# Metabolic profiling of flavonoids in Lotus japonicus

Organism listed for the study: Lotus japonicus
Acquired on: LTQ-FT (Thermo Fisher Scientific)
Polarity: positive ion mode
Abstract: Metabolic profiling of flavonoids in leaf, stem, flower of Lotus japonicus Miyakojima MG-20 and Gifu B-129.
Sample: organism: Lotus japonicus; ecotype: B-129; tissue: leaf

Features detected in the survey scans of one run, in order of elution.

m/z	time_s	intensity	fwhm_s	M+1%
536.234	2482	1.5e5	10	25
541.189	2482	1.0e5	10	28
376.038	2482	3.9e4	30	-
519.207	2483	1.2e5	10	24
501.196	2483	2.9e4	10	22
271.188	2491	3.0e4	19	-
667.297	2496	3.3e4	10	40
376.038	2502	4.2e4	20	18
614.265	2535	3.5e4	9	25
271.188	2548	3.1e4	59	-
1121.572	2549	1.8e5	9	58
959.520	2549	6.2e4	9	56
1143.554	2550	4.1e4	10	61
376.038	2551	4.1e4	69	-
235.180	2554	2.9e4	10	-
667.297	2558	4.2e4	9	-
1253.614	2566	8.9e4	11	73
959.520	2568	3.0e4	11	52
459.222	2569	3.0e4	11	22
271.188	2590	3.5e4	21	-
967.343	2594	1.2e5	17	48
378.035	2608	4.1e4	85	-
271.188	2609	3.1e4	35	16
697.197	2611	6.6e4	10	34
719.179	2611	6.2e4	10	33
714.223	2613	1.5e5	11	37
1113.544	2613	3.5e4	11	55
959.520	2614	4.5e4	10	48
1091.562	2615	2.0e5	12	59
459.222	2615	4.6e4	10	24
482.259	2621	4.4e5	9	22
487.215	2621	3.9e5	11	24
447.222	2621	2.5e5	10	23
951.440	2621	1.7e5	8	47
465.233	2621	1.3e5	9	27
946.484	2621	1.1e5	7	50
285.170	2621	8.0e4	11	14
482.252	2621	5.5e4	10	25
991.371	2621	5.2e4	9	49
487.207	2621	5.0e4	11	22
716.319	2621	4.4e4	8	88
484.206	2621	3.9e4	10	36
1073.505	2621	3.8e4	10	57
973.422	2621	3.4e4	9	48
447.216	2621	3.3e4	10	25
527.146	2621	3.2e4	12	24
241.130	2621	3.2e4	9	18
519.152	2621	3.1e4	14	27
967.404	2622	9.3e4	9	47
983.377	2622	7.5e4	9	48
376.038	2625	4.3e4	87	-
1121.572	2626	5.8e4	9	55
481.204	2649	3.3e4	10	24
476.249	2650	5.5e4	10	24
271.188	2657	3.0e4	22	-
1207.572	2661	3.7e4	15	73
1075.343	2663	5.0e4	27	55
560.234	2668	3.0e4	8	23
1093.354	2672	3.8e4	11	54
1128.390	2673	7.0e4	11	54
1133.346	2673	4.6e4	12	45
1100.006	2676	3.0e4	12	-
326.023	2678	6.9e4	12	13
507.063	2679	2.3e5	16	22
631.295	2679	9.7e4	13	72
511.058	2679	7.8e4	16	23
1261.583	2680	3.2e5	12	66
223.074	2680	4.8e4	9	13
1283.566	2680	4.9e4	12	73
1184.545	2682	4.2e4	11	-
1231.846	2682	3.7e4	13	-
1232.044	2682	2.9e4	3	-
953.473	2683	7.3e4	11	57
1140.559	2689	4.0e4	7	-
271.188	2695	3.1e4	31	-
235.180	2699	2.9e4	5	-
1251.635	2704	3.9e4	9	64
235.180	2705	3.0e4	9	-
888.443	2711	3.7e4	9	41
271.188	2724	3.0e4	13	-
235.180	2725	2.9e4	17	-
408.223	2729	6.0e4	13	17
413.178	2729	4.5e4	12	19
848.391	2741	4.1e4	10	42
1251.599	2746	6.4e4	9	77
271.188	2746	3.2e4	11	-
378.035	2751	4.5e4	122	-
271.188	2760	3.1e4	12	-
271.188	2770	2.9e4	7	-
376.038	2788	4.9e4	231	-
235.180	2788	3.0e4	29	-
378.035	2789	4.1e4	30	-
651.302	2800	8.0e4	9	36
378.035	2802	4.3e4	36	-
866.401	2803	8.5e4	10	44
271.188	2813	3.2e4	20	-
1001.071	2818	3.1e4	9	118
1128.390	2820	3.1e4	12	60
235.180	2820	2.9e4	16	16
271.188	2844	3.4e4	24	18
